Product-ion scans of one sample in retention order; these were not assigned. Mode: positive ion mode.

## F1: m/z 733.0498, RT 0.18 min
(115.0355,11) (131.0019,73) (149.0143,16) (167.0249,8) (377.0199,54) (602.0191,20) (622.0320,100) (623.0370,17)
(641.0005,7) (644.0105,85) (645.0209,16)

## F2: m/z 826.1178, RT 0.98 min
(188.0698,24) (189.0739,3) (203.0523,3) (205.0970,13) (622.0284,100) (623.0303,15)

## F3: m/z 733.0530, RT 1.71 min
(131.0033,37) (132.0057,11) (149.0128,14) (377.0196,60) (622.0305,100) (623.0291,24) (644.0118,95) (645.0126,16)

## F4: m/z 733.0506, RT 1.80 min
(131.0001,37) (149.0106,32) (377.0133,48) (602.0215,11) (622.0269,74) (623.0337,16) (644.0131,100)

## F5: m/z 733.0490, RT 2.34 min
(115.0361,11) (130.9981,25) (149.0168,17) (377.0182,33) (397.0280,11) (622.0261,100) (623.0266,25) (644.0066,67)
(645.0313,11)

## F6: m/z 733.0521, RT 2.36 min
(115.0369,14) (131.0009,41) (149.0132,24) (377.0149,44) (397.0310,9) (602.0277,11) (622.0293,100) (644.0108,72)
(645.0026,12)

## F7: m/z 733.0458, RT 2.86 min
(131.0019,41) (149.0129,18) (377.0158,63) (622.0311,100) (623.0397,15) (644.0092,84) (645.0052,10)

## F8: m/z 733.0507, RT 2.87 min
(115.0360,9) (131.0010,43) (149.0106,20) (377.0178,38) (602.0214,9) (622.0313,100) (623.0319,17) (644.0104,54)
(645.0088,9)

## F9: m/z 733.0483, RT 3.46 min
(131.0007,42) (149.0132,38) (377.0164,59) (602.0225,22) (622.0298,100) (623.0411,17) (644.0117,56)

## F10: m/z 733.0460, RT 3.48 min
(131.0015,27) (149.0123,21) (377.0096,21) (602.0269,13) (622.0276,100) (623.0200,16) (644.0075,47)

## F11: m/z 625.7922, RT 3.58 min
(331.9539,2) (393.9710,5) (413.9758,3) (455.9840,3) (475.9926,4) (477.9909,6) (478.9906,5) (535.7624,17)
(536.2625,8) (536.7674,3) (540.0050,13) (541.0071,10) (558.0124,4) (559.0220,4) (616.7867,28) (617.2899,20)
(617.7906,8) (622.0295,57) (623.0312,100) (624.0338,19)

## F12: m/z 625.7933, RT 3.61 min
(331.9547,2) (393.9717,4) (413.9789,3) (455.9895,3) (475.9936,4) (477.9868,5) (478.9889,3) (535.7569,4)
(540.0078,13) (541.0102,11) (558.0150,4) (559.0198,4) (616.7914,5) (617.2881,4) (622.0295,61) (623.0314,100)
(624.0339,17)

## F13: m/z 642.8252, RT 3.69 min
(87.0549,6) (127.0851,5) (155.0796,18) (205.0805,12) (227.1053,5) (269.1273,9) (302.1334,100) (303.1369,8)
(443.2276,5) (500.2928,5) (528.2833,7) (602.0204,5) (622.0370,5) (640.3060,7)

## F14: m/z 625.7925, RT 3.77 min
(145.0491,2) (331.9527,2) (351.9594,2) (393.9692,3) (413.9753,2) (455.9914,3) (475.9899,3) (477.9894,6)
(478.9951,3) (535.7617,17) (536.2615,9) (536.7607,3) (540.0074,10) (541.0083,9) (558.0171,4) (559.0182,3)
(592.3870,4) (616.7881,32) (617.2891,20) (617.7924,8) (622.0291,61) (623.0316,100) (624.0353,16)

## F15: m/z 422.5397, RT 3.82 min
(98.9757,29) (112.9904,21) (131.0003,96) (149.0111,100)

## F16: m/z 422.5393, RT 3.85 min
(98.9761,13) (131.0015,100) (149.0130,53) (331.9529,18)

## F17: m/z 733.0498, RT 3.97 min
(129.1029,9) (131.0008,30) (149.0110,19) (377.0175,33) (602.0253,9) (622.0302,100) (641.0046,11) (644.0120,51)

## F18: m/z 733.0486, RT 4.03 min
(131.0010,55) (149.0113,28) (167.0267,11) (377.0160,31) (602.0154,9) (622.0266,100) (623.0350,21) (644.0121,44)

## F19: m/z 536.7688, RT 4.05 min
(112.0766,8) (115.0387,3) (409.1545,6) (414.3371,5) (527.7639,100) (528.2655,58) (528.7664,14) (529.2693,3)

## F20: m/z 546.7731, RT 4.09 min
(84.0827,6) (129.1033,19) (130.1076,4) (144.0798,7) (146.0605,16) (159.0907,24) (183.1511,19) (185.1295,4)
(188.0697,100) (189.0754,15) (203.1045,4) (205.0984,24) (206.1059,4) (211.1479,8) (217.0768,6) (316.1277,5)
(318.1841,9) (327.1828,4) (355.1942,5) (384.1856,5) (418.2148,4) (446.2299,8) (457.2065,14) (457.7078,10)
(476.2102,4) (512.2480,6) (529.2615,7) (534.7488,5) (535.7587,18) (536.2619,12) (536.7646,8)

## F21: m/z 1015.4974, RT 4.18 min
(183.1486,21) (186.0749,6) (205.1006,5) (211.1448,18) (212.1038,12) (309.1591,7) (318.1778,6) (325.1909,12)
(326.1863,8) (394.2467,5) (415.2354,21) (416.2411,9) (422.2410,8) (535.3263,8) (808.3706,6) (853.4189,6)
(853.8954,5) (905.4285,5) (914.4340,5) (958.9621,5) (959.4630,8) (983.5116,5) (984.0068,11) (984.4973,5)
(1015.4972,100)

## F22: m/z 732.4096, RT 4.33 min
(131.0030,53) (149.0127,34) (223.0478,13) (377.0169,40) (386.0204,11) (622.0267,100) (623.0364,21) (644.0098,37)
(727.9134,18)

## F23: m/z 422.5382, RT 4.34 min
(112.9899,27) (131.0000,100) (149.0119,55) (246.9243,13) (391.9825,13) (393.9703,14)

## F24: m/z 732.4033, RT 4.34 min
(115.0308,10) (131.0020,24) (149.0109,26) (226.1140,9) (377.0227,17) (560.9783,9) (582.0142,9) (602.0297,9)
(603.6646,12) (603.9974,10) (604.3326,10) (622.0267,100) (623.0351,15) (644.0067,37) (662.4310,9)

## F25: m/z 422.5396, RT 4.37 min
(131.0007,100) (149.0125,60) (167.0191,15) (331.9552,19)

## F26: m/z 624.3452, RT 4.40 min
(393.9693,2) (455.9876,2) (475.9928,3) (477.9897,5) (540.0051,12) (558.0159,4) (622.0281,100)

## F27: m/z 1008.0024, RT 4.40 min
(183.1487,15) (184.1535,2) (205.0940,2) (211.1437,18) (212.1042,9) (212.1467,2) (226.1175,3) (243.1441,2)
(307.1742,2) (309.1559,3) (318.1829,5) (325.1869,11) (342.1805,2) (354.1780,4) (415.2331,38) (416.2384,10)
(422.2383,4) (507.3313,3) (535.3259,7) (536.3218,2) (546.2743,6) (791.8814,2) (845.4106,4) (845.9125,3)
(846.4064,2) (891.4688,2) (902.4385,2) (902.9323,2) (905.4573,5) (905.9595,4) (906.4550,4) (950.9592,4)
(951.4592,4) (998.9887,2) (999.4827,2) (1008.0006,100)

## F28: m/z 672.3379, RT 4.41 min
(70.0663,6) (84.0819,4) (86.0964,4) (104.0537,7) (129.1030,4) (130.0664,3) (132.0797,3) (144.0787,3)
(146.0596,12) (159.0919,13) (160.0942,4) (167.0824,4) (183.1495,28) (184.1049,7) (184.1515,4) (188.0699,100)
(189.0722,12) (205.0973,41) (206.0999,7) (211.1422,19) (212.1022,22) (240.1311,3) (307.1815,3) (308.1591,3)
(309.1620,3) (318.1788,6) (325.1856,13) (326.1909,3) (355.1916,3) (394.2508,6) (415.2334,9) (422.2432,7)
(507.3353,4) (508.3336,3) (535.3259,5) (622.0219,3)

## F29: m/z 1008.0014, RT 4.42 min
(183.1493,20) (184.1086,3) (205.0970,7) (211.1443,26) (212.1021,16) (212.1464,4) (226.1190,9) (309.1556,4)
(318.1824,6) (325.1873,17) (326.1874,6) (342.1860,3) (354.1756,9) (355.1825,3) (405.2117,5) (415.2338,55)
(416.2389,11) (417.2396,3) (422.2386,6) (482.2353,4) (507.3297,4) (535.3256,8) (546.2721,5) (725.8603,3)
(800.3877,3) (800.8912,3) (845.4077,5) (845.9138,4) (905.4609,6) (905.9532,3) (906.4510,5) (950.9532,6)
(951.4584,5) (951.9694,3) (999.5060,3) (1008.0021,100)

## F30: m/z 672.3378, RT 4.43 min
(70.0663,11) (104.0524,6) (129.1043,7) (146.0591,14) (159.0912,19) (167.0796,5) (183.1485,24) (184.1081,9)
(185.0914,5) (188.0700,100) (189.0753,14) (190.0738,5) (205.0968,32) (211.1435,15) (212.1031,22) (264.1374,5)
(268.1694,6) (309.1534,8) (325.1830,11) (405.2094,5) (415.2351,11) (422.2353,8) (507.3228,5) (535.3253,6)
(592.3439,5)

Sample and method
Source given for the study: food metagenome
MS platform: maXis
Extract: ethanol-water
Material: food
Method: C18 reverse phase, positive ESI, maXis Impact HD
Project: GFOP - Food - Plate1-26;28
Tags: Food, Global FoodOmics, GFOP, Beverage
MassIVE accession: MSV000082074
